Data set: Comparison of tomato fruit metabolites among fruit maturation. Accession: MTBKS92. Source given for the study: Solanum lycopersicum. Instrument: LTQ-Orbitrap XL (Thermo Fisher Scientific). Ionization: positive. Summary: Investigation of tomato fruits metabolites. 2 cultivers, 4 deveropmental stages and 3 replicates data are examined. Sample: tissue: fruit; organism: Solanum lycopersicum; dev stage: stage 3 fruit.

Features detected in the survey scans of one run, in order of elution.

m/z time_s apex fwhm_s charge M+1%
468.270 1295 3.0e6 11 2 56
325.113 1295 2.6e6 10 1 14
756.453 1295 1.8e6 11 1 43
102.168 1295 1.7e6 9 - -
102.091 1295 5.6e5 34 - -
102.279 1295 4.8e5 14 - -
102.056 1298 3.3e6 10 - -
457.207 1302 7.6e5 13 1 24
610.395 1306 1.0e6 9 1 40
542.288 1306 8.0e5 11 2 56
889.240 1309 6.1e5 10 1 46
534.291 1309 5.8e5 11 2 53
1050.548 1309 3.5e5 11 1 59
273.076 1310 1.1e6 13 1 16
435.128 1310 6.8e5 13 1 21
572.299 1313 1.4e6 11 2 61
670.416 1313 8.2e5 11 1 39
650.390 1320 9.6e5 12 1 40
562.286 1320 8.1e5 11 2 51
563.294 1320 4.8e5 14 2 58
1106.538 1320 4.0e5 11 1 57
888.495 1325 4.3e5 12 1 49
652.405 1329 8.3e5 23 1 37
578.299 1329 6.6e5 11 2 54
102.091 1329 5.2e5 21 - -
810.415 1331 6.1e5 459 2 83
236.184 1331 4.4e5 1433 1 9
679.297 1340 7.4e5 11 1 36
102.091 1342 5.4e5 38 - -
578.405 1345 3.9e5 14 1 35
902.511 1345 3.6e5 8 1 55
435.128 1348 2.7e6 13 1 24
163.060 1348 6.8e5 5 - -
1108.553 1352 1.5e7 11 1 57
123.173 1352 1.0e6 6 - -
407.733 1352 6.8e5 11 2 44
488.759 1352 5.8e5 11 2 50
123.284 1352 5.7e5 10 - -
145.050 1352 4.7e5 19 1 8
652.405 1353 4.2e7 11 1 39
563.293 1353 2.4e7 11 2 58
295.102 1353 8.7e6 11 1 12
490.353 1353 7.3e6 11 1 31
457.155 1353 6.1e6 11 1 19
325.113 1353 3.7e6 11 1 13
814.458 1353 1.7e6 11 1 39
473.754 1353 1.6e6 11 2 49
554.780 1353 1.1e6 11 2 59
946.501 1353 9.0e5 10 1 45
487.166 1353 5.7e5 11 1 20
619.208 1353 5.0e5 11 1 25
259.081 1353 4.3e5 11 1 14
392.727 1353 4.2e5 11 2 56
565.771 1353 3.8e5 12 2 53
570.283 1355 4.5e5 10 2 55
666.385 1357 7.3e5 10 1 33
573.758 1358 6.4e5 17 2 59
900.495 1361 2.2e6 10 1 50
1044.538 1366 3.5e5 12 1 57
951.479 1371 1.5e6 10 1 48
968.506 1371 4.9e5 9 1 48
578.405 1372 8.8e6 10 1 37
596.416 1372 5.1e5 10 1 31
526.293 1373 6.2e6 10 2 55
1034.553 1373 2.5e6 10 1 55
416.352 1373 1.4e6 10 1 28
1052.564 1373 6.9e5 10 1 57
535.299 1373 4.2e5 10 2 52
436.754 1373 3.7e5 10 2 53
679.297 1382 5.4e6 11 1 38
102.091 1390 4.7e5 21 - -
555.296 1393 2.8e6 10 2 57
636.411 1393 2.8e6 10 1 39
474.358 1393 5.8e5 10 1 31
937.501 1395 4.7e5 10 1 48
1046.553 1398 7.2e5 11 1 57
532.293 1398 5.5e5 13 2 61
590.405 1398 4.9e5 11 1 38
466.265 1408 1.8e6 13 1 23
314.139 1417 3.8e5 13 1 16
1050.547 1442 5.2e5 12 1 57
102.091 1444 5.3e5 121 - -
652.406 1460 3.9e5 13 1 36
563.294 1460 3.6e5 10 2 54
871.469 1462 4.0e5 17 1 48
540.291 1462 3.6e5 11 2 52
690.344 1464 1.7e6 13 2 73
906.506 1464 1.3e6 13 1 46
1362.654 1464 8.9e5 13 1 71
415.321 1464 5.5e5 13 1 26
744.453 1464 3.7e5 13 1 38
634.395 1470 1.3e6 12 1 35
554.288 1470 8.8e5 12 2 58
1090.543 1470 6.3e5 12 1 55
873.485 1472 4.3e5 22 1 50
893.511 1476 3.4e5 9 1 38
673.833 1481 4.0e5 22 2 67
289.071 1483 9.6e5 14 1 16
114.727 1484 9.7e5 5 - -
114.838 1485 5.7e5 5 - -
